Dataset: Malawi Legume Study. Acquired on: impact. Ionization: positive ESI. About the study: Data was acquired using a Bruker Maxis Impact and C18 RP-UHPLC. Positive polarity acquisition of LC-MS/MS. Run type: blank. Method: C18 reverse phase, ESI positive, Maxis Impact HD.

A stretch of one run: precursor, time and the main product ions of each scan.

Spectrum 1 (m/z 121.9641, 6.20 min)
90.950;3%,
99.946;3%,
103.955;5%,
112.966;3%,
117.959;3%,
121.965;100%

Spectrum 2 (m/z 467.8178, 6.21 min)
121.102;48%,
151.111;53%,
180.993;51%,
195.028;38%,
243.016;51%,
253.908;36%,
337.097;100%,
338.107;36%,
345.201;36%,
387.104;47%,
394.975;48%,
429.089;41%,
431.044;42%,
433.121;41%

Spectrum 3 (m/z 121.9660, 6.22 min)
90.948;6%,
98.019;8%,
103.952;6%,
103.976;4%,
107.032;7%,
121.966;100%

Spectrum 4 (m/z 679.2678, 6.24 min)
337.104;61%,
338.106;16%,
365.136;100%,
366.138;15%

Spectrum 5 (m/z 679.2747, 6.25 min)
337.104;55%,
338.107;9%,
339.107;4%,
365.135;100%,
366.088;3%,
366.141;24%

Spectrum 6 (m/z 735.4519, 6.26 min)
171.129;11%,
184.071;8%,
213.013;8%,
227.031;9%,
309.209;7%,
422.005;8%,
454.031;7%,
605.181;9%,
610.911;7%,
681.968;7%,
689.445;8%,
690.443;12%,
699.372;7%,
735.446;100%

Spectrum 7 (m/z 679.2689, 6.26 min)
337.105;64%,
338.106;14%,
365.135;100%,
366.138;20%,
367.142;4%

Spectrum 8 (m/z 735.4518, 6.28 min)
87.046;3%,
107.072;4%,
113.111;3%,
223.083;3%,
228.903;4%,
257.076;4%,
337.100;7%,
345.991;4%,
386.936;4%,
460.176;4%,
689.441;12%,
731.526;4%,
732.332;4%,
735.449;100%

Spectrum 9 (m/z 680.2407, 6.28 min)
337.104;58%,
338.104;13%,
365.072;5%,
365.135;100%,
366.137;21%,
367.144;6%

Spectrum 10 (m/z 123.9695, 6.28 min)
99.949;92%,
107.060;62%,
113.965;100%

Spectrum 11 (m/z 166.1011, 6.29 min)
84.043;6%,
84.960;36%,
102.976;12%,
105.035;11%,
120.079;9%,
120.982;7%,
124.051;7%,
124.087;100%,
125.074;15%,
144.000;7%,
152.074;10%,
162.001;8%,
163.030;10%,
166.098;47%

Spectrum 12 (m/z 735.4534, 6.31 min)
89.059;6%,
114.093;7%,
133.089;7%,
180.100;5%,
267.062;7%,
291.228;7%,
337.114;8%,
365.136;5%,
407.051;5%,
421.229;6%,
689.433;7%,
689.465;7%,
712.965;5%,
735.444;100%

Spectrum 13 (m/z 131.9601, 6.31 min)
86.095;27%,
87.107;12%,
90.948;7%,
98.021;12%,
99.007;8%,
109.912;7%,
112.955;5%,
121.966;100%

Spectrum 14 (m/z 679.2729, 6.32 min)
337.104;59%,
338.109;7%,
365.136;100%,
366.137;24%,
367.133;4%

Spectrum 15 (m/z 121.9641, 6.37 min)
94.063;3%,
99.949;3%,
113.961;2%,
121.966;100%

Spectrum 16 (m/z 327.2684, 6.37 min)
77.006;15%,
95.015;29%,
149.057;6%,
183.096;6%,
189.130;6%,
196.101;7%,
212.201;8%,
229.155;7%,
303.303;6%,
308.213;10%,
310.306;12%,
311.212;8%,
325.362;7%,
327.272;100%

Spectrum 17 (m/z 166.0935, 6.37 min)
84.043;10%,
84.959;13%,
103.055;5%,
105.031;6%,
108.046;8%,
123.092;10%,
124.086;100%,
125.057;6%,
125.083;17%,
125.983;6%,
150.055;9%,
151.011;10%,
162.010;19%

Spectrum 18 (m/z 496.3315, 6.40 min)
81.032;10%,
153.093;7%,
158.108;8%,
175.126;7%,
177.994;7%,
232.142;7%,
244.163;8%,
252.147;7%,
337.101;6%,
406.868;8%,
434.293;6%,
456.222;7%,
494.326;7%,
496.329;100%

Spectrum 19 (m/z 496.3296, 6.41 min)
105.035;8%,
117.088;10%,
137.098;6%,
188.106;6%,
196.069;5%,
284.784;6%,
294.135;5%,
347.162;7%,
365.122;5%,
415.258;6%,
493.327;9%,
493.818;7%,
494.815;5%,
496.331;100%

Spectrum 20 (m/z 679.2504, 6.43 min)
337.103;65%,
338.105;8%,
365.136;100%,
366.139;25%,
367.142;3%

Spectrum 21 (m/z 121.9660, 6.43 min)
80.940;3%,
99.927;4%,
106.039;3%,
121.966;100%

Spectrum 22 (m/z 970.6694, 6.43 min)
117.093;15%,
131.081;12%,
194.165;11%,
337.124;10%,
352.944;9%,
391.080;12%,
429.801;9%,
530.759;8%,
539.963;9%,
692.431;10%,
710.036;10%,
861.455;9%,
929.199;10%,
970.674;100%

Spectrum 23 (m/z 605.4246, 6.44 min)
89.062;10%,
174.026;11%,
226.029;10%,
251.072;10%,
261.117;15%,
299.127;10%,
337.102;17%,
365.142;11%,
409.066;9%,
440.161;9%,
518.022;10%,
555.159;11%,
603.391;9%,
605.427;100%

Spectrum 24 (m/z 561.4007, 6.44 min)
169.095;9%,
203.072;8%,
232.990;9%,
315.854;8%,
337.096;19%,
399.081;11%,
439.157;8%,
461.150;16%,
465.251;10%,
492.029;11%,
494.749;9%,
506.719;10%,
529.891;12%,
561.401;100%

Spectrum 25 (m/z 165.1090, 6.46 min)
84.959;12%,
97.073;7%,
106.033;13%,
108.082;5%,
119.968;5%,
123.073;7%,
124.088;100%,
125.092;6%,
141.970;6%,
148.087;19%,
149.071;9%,
151.071;9%,
163.094;8%,
165.113;27%

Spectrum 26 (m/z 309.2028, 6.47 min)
130.028;8%,
145.018;8%,
149.087;9%,
193.091;7%,
197.156;7%,
200.164;7%,
206.047;10%,
237.860;8%,
252.906;8%,
270.271;8%,
286.102;7%,
290.267;7%,
307.196;8%,
309.206;100%

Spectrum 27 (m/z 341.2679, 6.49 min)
105.013;6%,
105.034;27%,
163.076;100%,
164.079;10%,
179.009;6%,
186.039;6%,
194.973;5%,
240.110;5%,
244.005;6%,
272.943;5%,
275.136;5%,
297.081;4%,
339.110;32%,
341.264;71%

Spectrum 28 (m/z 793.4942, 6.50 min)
88.048;4%,
127.044;4%,
183.062;5%,
272.946;4%,
324.983;5%,
329.034;4%,
347.024;4%,
407.743;5%,
451.315;4%,
452.910;4%,
610.740;4%,
747.472;9%,
748.480;7%,
793.491;100%

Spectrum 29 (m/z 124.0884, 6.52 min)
79.056;2%,
83.060;2%,
84.043;3%,
100.946;3%,
117.960;2%,
124.087;100%

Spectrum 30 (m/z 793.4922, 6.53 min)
87.044;7%,
222.018;4%,
329.247;4%,
363.024;6%,
451.196;5%,
477.310;5%,
632.409;4%,
682.389;5%,
689.443;5%,
747.011;4%,
747.492;9%,
789.566;4%,
790.613;9%,
793.493;100%
